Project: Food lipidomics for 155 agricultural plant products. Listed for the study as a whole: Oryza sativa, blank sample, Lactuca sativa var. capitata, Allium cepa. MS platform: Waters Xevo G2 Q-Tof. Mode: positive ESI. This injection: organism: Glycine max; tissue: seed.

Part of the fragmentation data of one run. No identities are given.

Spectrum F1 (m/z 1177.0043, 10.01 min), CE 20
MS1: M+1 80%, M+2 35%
879.7377(100)
880.7434(60)
599.4998(50)
881.7468(19)
601.5178(19)
600.4994(16)
597.4841(14)
1177.0109(12)
881.7789(7)
641.4603(6)
878.7115(6)
261.2196(6)
881.6992(6)
880.5140(4)
600.4518(4)
877.7022(4)
447.3365(4)
882.7691(3)
599.4505(3)
337.2815(2)
525.4840(2)
862.7191(2)
861.7162(2)
669.5030(2)
767.6132(2)
597.4388(2)
337.2542(2)
879.6318(2)

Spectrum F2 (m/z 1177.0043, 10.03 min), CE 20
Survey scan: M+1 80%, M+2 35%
879.7349(100)
880.7445(54)
599.5079(48)
600.5063(20)
881.7694(13)
881.7263(13)
1176.9979(13)
601.5111(12)
597.4769(9)
598.4904(6)
877.7106(4)
261.2186(4)
425.3322(3)
602.5311(3)
896.7523(3)
682.1876(3)
339.2865(2)
337.2733(2)
861.7053(2)
602.5078(2)
603.5269(2)
263.2279(2)
339.3022(2)
878.7236(2)
259.2029(2)
229.1838(2)
767.5891(2)
882.7662(2)

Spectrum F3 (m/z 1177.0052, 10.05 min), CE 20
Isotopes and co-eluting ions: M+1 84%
879.7391(100)
880.7421(42)
599.4973(25)
880.7167(15)
597.4884(15)
881.7564(13)
877.7183(12)
602.5303(12)
1177.0016(10)
601.5042(8)
881.7173(8)
600.4933(7)
601.5303(5)
339.2819(5)
654.5526(4)
597.5124(4)
861.7328(4)
598.4904(4)
878.7364(4)
337.2751(4)
261.2262(4)
599.5315(4)
600.5373(3)
880.0341(3)
319.2593(3)
599.4207(3)
896.7592(2)
879.6598(2)

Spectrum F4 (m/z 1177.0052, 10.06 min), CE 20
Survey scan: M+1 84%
879.7391(100)
880.7394(68)
597.4887(24)
599.5074(21)
881.7513(17)
877.7223(16)
600.5130(10)
861.7355(10)
832.0004(10)
1177.0179(9)
601.5275(7)
599.4832(6)
878.7616(6)
601.4966(5)
261.2205(5)
598.4841(4)
602.5165(4)
598.5043(4)
137.1188(3)
337.2826(3)
882.7250(3)
305.2465(3)
878.7197(2)
708.5551(2)
243.2127(2)
149.1294(2)
862.7347(2)
880.5814(2)

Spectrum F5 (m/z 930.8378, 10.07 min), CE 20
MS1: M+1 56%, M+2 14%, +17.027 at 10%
657.5757(100)
340.3981(51)
605.5497(45)
930.8420(41)
658.5783(29)
573.4800(25)
636.6166(24)
635.5682(24)
635.5978(22)
602.5312(21)
601.5215(17)
633.5785(16)
635.4209(16)
171.1137(15)
603.5328(15)
111.1154(14)
573.5012(14)
397.3701(13)
575.4914(13)
629.5557(12)
109.0989(12)
631.5551(12)
632.5649(12)
339.2831(11)
659.5914(11)
121.0993(11)
123.1221(11)
200.2019(11)

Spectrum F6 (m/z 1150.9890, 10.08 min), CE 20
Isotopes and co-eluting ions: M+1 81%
853.7245(100)
854.7332(67)
597.4848(21)
598.4896(17)
855.7286(15)
573.4894(12)
259.1928(11)
1150.9960(11)
575.5098(11)
261.2217(10)
878.7269(7)
877.7269(7)
851.7347(7)
597.5240(6)
571.4724(5)
402.3607(5)
877.6892(5)
576.5018(5)
877.7543(5)
577.4980(4)
574.4882(4)
573.5281(4)
337.2679(4)
259.2135(4)
835.6978(4)
855.7695(4)
427.3546(4)
599.5092(4)

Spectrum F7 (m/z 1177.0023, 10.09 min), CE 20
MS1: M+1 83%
879.7407(100)
880.7421(63)
599.5042(22)
877.7242(18)
598.4960(13)
597.5024(12)
601.5118(12)
597.4716(11)
600.4955(9)
881.7393(9)
881.7933(8)
600.5217(4)
602.5068(4)
861.7210(4)
878.7456(4)
261.2170(3)
263.2367(3)
523.4492(3)
339.2891(3)
317.2414(3)
882.7618(2)
603.5298(2)
243.2128(2)
878.6914(2)
273.2147(2)
403.2821(2)
337.2838(2)
781.6586(2)

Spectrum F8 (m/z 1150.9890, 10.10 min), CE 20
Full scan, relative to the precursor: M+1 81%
853.7230(100)
854.7323(52)
597.4885(32)
259.2022(14)
575.4904(13)
855.7336(13)
573.4854(13)
1150.9929(10)
261.2218(8)
576.4982(8)
571.4813(8)
598.5050(8)
878.7224(8)
599.4987(7)
598.4796(7)
877.7216(6)
577.5129(6)
877.7504(6)
597.1909(4)
851.6945(4)
595.4659(4)
836.7130(3)
840.6075(3)
572.4875(3)
149.1287(3)
243.2126(3)
241.1946(3)
853.9052(3)

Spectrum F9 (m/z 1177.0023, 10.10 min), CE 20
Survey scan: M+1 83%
879.7350(100)
880.7452(64)
597.4861(22)
601.5087(18)
877.7352(16)
881.7507(16)
599.5034(14)
878.7391(12)
261.2192(12)
601.5319(9)
877.6895(8)
1176.9899(7)
598.5112(7)
878.7006(5)
600.5131(5)
598.4615(5)
885.4919(4)
861.7210(3)
389.3285(3)
603.4998(3)
882.7582(3)
523.4428(3)
603.5341(3)
337.2749(3)
339.2891(3)
602.5305(2)
881.6730(2)
862.7457(2)

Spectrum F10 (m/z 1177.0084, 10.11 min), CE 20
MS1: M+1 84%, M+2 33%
879.7369(100)
880.7471(63)
597.4854(27)
599.4965(22)
877.7286(20)
878.7383(15)
881.7469(13)
598.4955(10)
861.7479(7)
1176.9990(7)
878.6826(6)
601.5223(6)
600.4993(6)
261.2283(5)
261.2133(5)
602.5132(4)
882.7652(4)
781.6388(4)
339.2824(4)
601.4882(3)
880.4899(3)
603.5334(3)
523.4358(2)
151.1488(2)
317.2459(2)
259.1993(2)
541.4597(2)
259.2113(2)

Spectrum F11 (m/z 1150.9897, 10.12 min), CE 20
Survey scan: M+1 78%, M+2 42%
853.7272(100)
854.7246(69)
597.4889(34)
577.5283(24)
877.7241(21)
851.7297(15)
855.7437(15)
573.4905(13)
577.5078(12)
259.2097(12)
575.5021(12)
878.7342(12)
261.2120(11)
598.4814(10)
261.2271(7)
578.5170(6)
851.6917(6)
769.6295(5)
855.7087(5)
259.1967(5)
856.7687(5)
313.2685(4)
808.7153(4)
599.4945(4)
513.4038(4)
852.7401(4)
595.4686(4)
161.1321(3)

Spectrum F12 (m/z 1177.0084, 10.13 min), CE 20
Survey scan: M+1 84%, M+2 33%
879.7338(100)
880.7363(61)
597.4842(44)
879.7739(26)
877.7269(25)
599.5096(22)
881.7474(20)
878.7202(17)
601.5104(14)
878.7563(11)
261.2212(10)
1177.0011(10)
598.4954(9)
600.4963(9)
602.5161(6)
243.2116(5)
598.4670(5)
337.2664(4)
339.2915(4)
259.2142(4)
603.5168(4)
809.6757(3)
151.1510(3)
861.7156(3)
862.7347(3)
262.2281(2)
1122.8369(2)
879.8923(2)

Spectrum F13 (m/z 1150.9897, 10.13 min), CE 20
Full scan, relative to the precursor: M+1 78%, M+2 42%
853.7172(100)
854.7227(86)
877.7233(69)
853.7513(62)
571.4819(45)
597.4555(37)
855.7506(28)
575.4918(27)
571.3245(26)
577.5166(26)
851.7134(22)
852.7165(16)
878.7350(16)
259.2052(16)
599.5021(15)
1151.0068(13)
576.4924(13)
572.4913(12)
597.5065(12)
728.5816(12)
837.7351(11)
855.7074(11)
573.4993(9)
261.2274(8)
578.5450(8)
599.4639(8)
243.2179(8)
313.1990(8)

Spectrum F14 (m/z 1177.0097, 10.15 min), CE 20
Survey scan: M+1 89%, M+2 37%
879.7371(100)
880.7421(45)
881.7565(18)
877.7259(18)
599.5009(17)
597.4996(16)
601.5187(15)
878.7480(14)
597.4711(13)
881.7029(8)
241.1929(8)
598.4834(7)
603.5328(7)
1177.0111(5)
259.2033(5)
261.2233(5)
598.5102(4)
598.6707(4)
339.2889(3)
543.4637(3)
541.4619(3)
261.2093(3)
523.4454(3)
604.5158(3)
595.4734(2)
601.4754(2)
878.6905(2)
882.7384(2)

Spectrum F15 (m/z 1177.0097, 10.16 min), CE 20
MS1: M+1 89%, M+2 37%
879.7460(100)
880.7427(48)
597.4827(30)
878.7307(20)
881.7538(19)
599.5021(17)
877.7477(16)
877.7037(15)
601.5140(13)
598.4844(12)
597.5013(11)
879.8722(9)
595.4582(7)
603.5379(5)
261.2230(5)
615.4755(5)
860.7394(5)
1177.0176(5)
861.7252(4)
523.4694(4)
602.5315(4)
339.2832(3)
879.9393(3)
604.5411(3)
337.2745(3)
785.6282(3)
600.4899(3)
601.5524(3)

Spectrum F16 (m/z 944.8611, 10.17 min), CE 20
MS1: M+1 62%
601.5267(100)
647.5988(78)
645.5887(66)
944.8567(65)
649.6033(56)
573.4849(52)
671.5992(49)
602.5178(45)
574.4692(29)
648.5844(26)
650.6149(25)
646.5942(24)
649.6279(23)
672.6024(22)
649.5700(19)
261.2205(16)
587.4802(14)
672.5497(12)
574.5107(12)
928.8484(12)
339.2793(11)
109.0995(11)
145.0996(9)
732.6489(9)
359.4084(8)
659.6047(8)
262.2163(7)
603.5187(7)

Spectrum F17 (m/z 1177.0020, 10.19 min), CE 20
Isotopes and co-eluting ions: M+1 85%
879.7381(100)
880.7477(44)
877.7291(29)
597.4844(29)
881.7563(21)
878.7313(20)
603.5212(15)
880.7142(15)
147.1092(15)
599.5045(14)
1177.0060(14)
877.7776(11)
598.4778(10)
315.1905(9)
316.2384(8)
595.4755(8)
604.5223(7)
601.5269(7)
599.4752(6)
315.2287(6)
259.2054(6)
881.7180(6)
603.5561(6)
595.4219(6)
878.7682(5)
863.7784(5)
861.7435(5)
601.5092(4)

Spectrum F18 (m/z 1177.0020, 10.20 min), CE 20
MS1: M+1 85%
879.7395(100)
880.7359(47)
597.4904(29)
877.7174(19)
259.2021(16)
882.7552(16)
603.5374(16)
881.7540(16)
599.5057(14)
595.4775(12)
878.7319(10)
235.2374(10)
601.5090(9)
1177.0089(8)
261.2257(6)
598.4841(6)
877.7579(6)
523.4355(5)
879.9449(5)
879.6119(4)
602.5256(4)
602.4984(4)
604.5237(3)
611.4595(3)
259.2225(3)
260.2075(3)
861.7186(3)
880.1953(3)

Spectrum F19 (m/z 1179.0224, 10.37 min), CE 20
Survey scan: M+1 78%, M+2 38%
881.7480(100)
882.7584(95)
599.5076(67)
601.5056(43)
879.7505(41)
880.7399(34)
1179.0339(34)
600.4991(26)
602.5166(25)
883.7719(25)
603.5317(24)
881.7932(18)
601.5344(18)
205.1438(9)
261.2167(9)
863.7558(7)
603.5541(7)
883.7076(6)
339.2618(6)
809.5411(6)
864.7537(6)
898.7421(5)
883.8469(4)
319.2715(4)
339.2803(4)
263.2308(4)
151.1540(4)
339.3037(4)

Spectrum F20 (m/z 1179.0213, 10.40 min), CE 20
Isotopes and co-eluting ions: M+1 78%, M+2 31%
881.7546(100)
601.5161(41)
599.4869(39)
879.7443(35)
882.7614(31)
603.5201(30)
600.5217(19)
880.7496(18)
599.5182(17)
1179.0149(14)
883.7338(13)
883.7830(12)
261.2249(11)
603.5499(11)
882.8103(9)
507.4566(8)
602.5231(8)
597.4884(8)
600.4933(6)
880.7134(6)
604.5295(5)
863.7311(5)
884.7938(5)
743.4293(5)
881.6393(4)
173.1280(4)
671.5273(4)
879.6866(4)

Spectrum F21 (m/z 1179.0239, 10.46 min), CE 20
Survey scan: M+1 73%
881.7586(100)
882.7654(51)
879.7410(46)
599.4984(25)
261.2231(24)
597.4802(22)
880.7277(21)
600.5057(16)
603.5394(16)
603.5069(15)
601.5158(14)
883.7504(13)
670.4896(13)
863.7489(11)
598.4880(10)
597.4475(8)
1179.0095(7)
597.4248(7)
339.2827(6)
317.2391(6)
599.5279(6)
317.2537(5)
604.5368(5)
882.7023(5)
880.7737(5)
884.7629(5)
122.9969(4)
523.4587(4)

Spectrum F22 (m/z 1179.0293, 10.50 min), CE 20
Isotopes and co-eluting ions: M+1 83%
882.7611(100)
881.7701(99)
881.7320(68)
879.7420(51)
597.4942(40)
261.2182(38)
883.7342(31)
604.5210(30)
599.4980(26)
880.7415(25)
603.4874(23)
603.5566(23)
603.5314(23)
883.7919(22)
262.2203(21)
598.5019(17)
601.5034(15)
265.2347(15)
597.4650(14)
259.2035(14)
1179.0374(11)
877.7311(10)
601.5361(10)
879.7935(9)
863.7643(9)
598.4767(9)
605.5439(9)
602.5116(8)

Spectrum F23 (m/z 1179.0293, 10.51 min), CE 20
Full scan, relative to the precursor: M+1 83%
881.7625(100)
882.7587(55)
883.7743(27)
543.4371(26)
597.4899(24)
879.7435(19)
598.4950(19)
261.2163(13)
601.5150(11)
603.5231(10)
599.5057(9)
880.7145(9)
602.5468(9)
880.7839(7)
317.2465(7)
599.4641(7)
600.5088(5)
605.5593(5)
599.4449(5)
261.1937(4)
262.2222(4)
603.5491(4)
877.7723(4)
360.3547(4)
864.7751(3)
523.4409(3)
525.4680(3)
878.7357(3)

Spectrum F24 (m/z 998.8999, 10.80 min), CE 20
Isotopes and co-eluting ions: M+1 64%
701.6458(100)
599.5008(68)
998.9112(60)
702.6342(39)
703.6576(32)
600.4939(27)
981.8694(22)
699.6320(22)
599.5318(19)
702.6777(15)
600.5219(11)
263.2424(10)
982.8804(9)
700.6185(9)
704.6647(8)
699.6520(8)
195.1712(7)
601.5068(6)
177.1523(6)
756.6808(5)
123.1200(5)
700.6838(5)
599.4028(4)
704.6910(4)
261.2070(4)
759.6548(4)
430.3769(3)
121.1019(3)

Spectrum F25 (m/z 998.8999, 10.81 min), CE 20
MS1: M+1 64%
599.4989(100)
701.6337(74)
702.6295(69)
998.9056(60)
600.4971(54)
702.6754(35)
704.6672(32)
700.6135(24)
600.5300(24)
981.8677(21)
699.6409(18)
601.5012(18)
703.6741(13)
982.8918(13)
715.6677(13)
701.6809(12)
599.5366(9)
699.6125(9)
165.1554(9)
929.7361(9)
163.1515(7)
599.4526(6)
301.2325(6)
525.4944(6)
700.6725(6)
605.5414(6)
527.4703(5)
982.7871(5)

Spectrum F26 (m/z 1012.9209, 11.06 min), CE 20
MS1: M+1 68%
599.4962(100)
715.6565(100)
1012.9144(73)
716.6643(54)
717.6561(41)
600.5066(40)
995.8997(16)
996.8864(13)
835.5709(12)
263.2365(11)
453.4233(11)
714.6316(8)
997.9080(7)
713.6018(7)
261.2252(7)
591.5180(6)
713.6328(5)
998.9384(5)
600.4664(5)
713.6642(5)
317.2651(4)
721.4725(4)
978.8577(4)
339.2813(4)
719.6992(3)
109.0977(3)
147.1118(3)
601.4850(3)

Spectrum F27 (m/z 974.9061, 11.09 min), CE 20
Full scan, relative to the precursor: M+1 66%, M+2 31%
677.6413(100)
575.5048(84)
974.9019(71)
678.6467(54)
701.6352(50)
701.6743(49)
603.5380(46)
576.5038(39)
673.5968(32)
702.6483(31)
673.6208(31)
674.6069(24)
604.5388(23)
674.6359(15)
263.2405(12)
939.8730(11)
664.5594(11)
679.6362(10)
604.6570(9)
675.6148(9)
681.4028(8)
605.5696(7)
676.6318(6)
579.6303(5)
589.5158(5)
123.1194(5)
109.1021(5)
703.6785(5)

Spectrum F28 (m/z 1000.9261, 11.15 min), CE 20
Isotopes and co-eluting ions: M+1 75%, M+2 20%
701.6297(100)
601.5043(85)
703.6417(74)
703.6708(73)
601.5270(68)
1000.9189(62)
704.6642(45)
602.5154(36)
701.6646(34)
702.6646(33)
705.6579(30)
702.6319(29)
702.6111(16)
265.2502(11)
603.7993(8)
339.2748(8)
162.1364(8)
603.5154(7)
319.2657(7)
339.3020(6)
984.8945(6)
139.1128(6)
263.2392(5)
601.4535(5)
702.4924(5)
109.1054(4)
107.0773(4)
703.5503(4)

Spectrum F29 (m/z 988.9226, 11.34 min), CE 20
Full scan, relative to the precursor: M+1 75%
603.5320(100)
691.6628(82)
687.6191(80)
988.9188(66)
692.6614(52)
688.6305(44)
604.5392(35)
689.6360(34)
687.6514(32)
575.5003(21)
715.6409(17)
693.6752(11)
263.2415(8)
690.6553(8)
716.6670(8)
576.5053(7)
715.6793(7)
690.6295(6)
631.5679(6)
605.5472(5)
901.4829(4)
319.2554(4)
678.7374(4)
137.1209(4)
109.1004(4)
264.2332(4)
632.5714(3)
659.5887(3)

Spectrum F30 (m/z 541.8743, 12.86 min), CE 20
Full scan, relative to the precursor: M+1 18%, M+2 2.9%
422.8130(100)
346.8295(98)
379.7896(89)
121.8449(78)
436.7984(55)
332.8318(52)
332.8033(47)
304.8150(45)
390.8132(42)
481.8246(42)
391.8240(40)
376.8199(39)
204.8893(36)
375.8149(35)
317.8268(33)
481.7978(33)
259.8162(28)
425.8196(28)
344.8227(27)
229.1790(27)
287.8078(25)
319.7974(25)
260.8201(23)
422.7726(23)
248.8702(22)
473.5729(22)
229.0850(21)
276.8678(20)

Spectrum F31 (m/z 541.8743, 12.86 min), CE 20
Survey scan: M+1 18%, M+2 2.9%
332.8171(100)
259.8269(99)
391.8103(91)
481.8321(87)
377.7967(72)
422.8052(69)
202.0365(60)
261.8541(60)
385.1330(56)
436.8289(56)
481.8071(41)
332.8024(41)
290.8835(41)
287.8177(33)
229.8218(28)
409.8172(27)
377.7579(24)
482.8106(22)
186.8864(21)
258.8014(21)
360.8354(20)
437.8346(20)
226.8046(19)
259.8093(19)
258.8189(19)
186.8729(18)
288.8047(18)
317.8317(18)

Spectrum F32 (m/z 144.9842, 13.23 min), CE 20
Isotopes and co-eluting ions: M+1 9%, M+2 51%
103.9561(100)

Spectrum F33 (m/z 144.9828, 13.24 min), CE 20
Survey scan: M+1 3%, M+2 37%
103.9573(100)

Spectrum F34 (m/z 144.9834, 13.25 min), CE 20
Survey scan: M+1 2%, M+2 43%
103.9609(100)
103.9519(90)
144.9811(66)
127.8274(51)

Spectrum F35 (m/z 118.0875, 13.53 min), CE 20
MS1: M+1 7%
101.0852(100)
118.0846(70)

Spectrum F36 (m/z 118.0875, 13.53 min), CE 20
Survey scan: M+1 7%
118.0891(100)
